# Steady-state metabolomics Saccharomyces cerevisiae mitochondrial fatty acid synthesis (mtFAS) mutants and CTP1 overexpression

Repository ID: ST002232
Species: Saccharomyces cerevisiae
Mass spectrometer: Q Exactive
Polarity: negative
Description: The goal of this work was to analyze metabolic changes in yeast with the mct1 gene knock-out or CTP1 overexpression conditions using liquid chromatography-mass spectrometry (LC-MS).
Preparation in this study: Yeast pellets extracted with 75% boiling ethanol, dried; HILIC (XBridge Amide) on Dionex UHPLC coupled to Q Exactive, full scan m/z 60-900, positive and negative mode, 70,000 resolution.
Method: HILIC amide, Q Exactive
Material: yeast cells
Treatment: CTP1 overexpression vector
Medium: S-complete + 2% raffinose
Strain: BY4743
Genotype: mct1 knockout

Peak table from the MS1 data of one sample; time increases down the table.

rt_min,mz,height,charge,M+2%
4.71,135.895,5.1e6,1,32
4.71,132.901,2.5e6,-,-
4.71,152.003,1.5e6,-,-
4.72,121.028,2.6e6,-,-
4.72,119.049,1.9e6,-,-
4.73,530.300,2.2e6,-,-
4.73,170.047,5.1e6,-,-
4.73,144.044,2.9e6,-,-
4.73,119.037,2.8e6,-,-
4.73,249.089,2.5e6,-,-
4.73,141.021,2.4e6,-,-
4.73,154.041,1.8e6,-,-
4.73,137.047,1.6e6,-,-
4.73,108.034,1.4e6,-,-
4.74,213.017,2.4e6,-,-
4.75,82.041,4.2e6,-,-
4.75,134.899,1.6e6,-,-
4.77,82.041,4.0e6,-,-
4.78,118.005,1.8e6,-,-
4.78,84.029,1.6e6,-,-
4.78,480.299,1.3e6,-,-
4.79,602.219,2.3e6,-,-
4.79,604.216,1.4e6,-,-
4.82,107.025,9.0e6,-,-
4.82,89.015,8.8e6,-,-
4.82,134.051,6.0e6,-,-
4.82,82.041,5.2e6,-,-
4.82,106.037,4.9e6,-,-
4.82,106.045,4.8e6,-,-
4.82,82.030,4.6e6,-,-
4.82,107.038,4.0e6,-,-
4.82,130.046,3.1e6,-,-
4.82,106.046,2.0e6,-,-
4.82,119.049,1.9e6,-,-
4.82,103.031,1.4e6,-,-
4.82,130.029,1.3e6,-,-
4.83,586.245,1.5e6,-,-
4.83,82.030,3.9e6,-,-
4.83,124.016,1.9e6,-,-
4.83,133.016,1.6e6,-,-
4.84,135.895,7.8e6,-,-
4.84,135.971,2.5e6,-,-
4.85,144.021,2.2e6,-,-
4.85,118.005,1.9e6,-,-
4.85,194.047,1.3e6,-,-
4.86,136.892,1.0e7,-,-
4.86,82.030,3.3e6,-,-
4.88,106.038,2.8e6,-,-
4.90,141.021,3.1e6,-,-
4.90,174.042,2.1e6,-,-
4.90,145.016,2.1e6,-,-
4.90,124.016,1.8e6,-,-
4.91,155.037,7.4e6,-,-
4.91,108.021,3.8e6,-,-
4.91,134.060,3.2e6,-,-
4.91,197.058,2.0e6,-,-
4.91,129.034,1.5e6,-,-
4.91,82.030,4.8e6,-,-
4.91,81.046,2.7e6,-,-
4.91,253.217,2.5e6,-,-
4.93,82.041,4.3e6,-,-
4.93,90.013,1.8e6,-,-
4.93,135.895,6.4e6,-,-
4.93,135.971,2.2e6,-,-
4.94,92.029,1.4e6,-,-
4.96,134.042,4.7e6,-,-
4.97,106.045,4.6e6,-,-
4.97,134.041,1.8e6,-,-
4.97,145.060,1.6e6,-,-
4.97,156.032,1.4e6,-,-
4.97,133.041,4.2e6,-,-
4.97,132.040,3.0e6,-,-
4.97,81.046,2.8e6,-,-
4.97,144.044,2.5e6,-,-
4.97,121.056,1.7e6,-,-
4.97,198.042,1.6e6,-,-
4.98,566.347,1.9e6,1,-
4.98,134.042,5.3e6,-,-
4.99,82.030,4.5e6,-,-
4.99,136.892,4.4e6,-,-
4.99,121.028,3.0e6,-,-
4.99,84.029,2.3e6,-,-
4.99,97.005,2.3e6,-,-
4.99,576.342,2.2e6,-,-
4.99,121.056,1.3e6,-,-
5.00,553.334,5.9e6,-,-
5.01,133.041,5.0e6,-,-
5.01,82.030,5.0e6,-,-
5.01,82.041,4.5e6,-,-
5.01,81.046,3.1e6,-,-
5.01,91.034,1.9e6,-,-
5.03,133.041,3.3e6,-,-
5.03,134.043,9.5e6,-,-
5.03,134.042,6.3e6,-,-
5.03,580.362,2.1e6,-,-
5.04,136.892,8.2e6,-,-
5.04,170.024,7.7e6,-,-
5.04,172.021,2.9e6,-,-
5.04,135.971,1.7e6,-,-
5.05,539.319,5.4e6,-,-
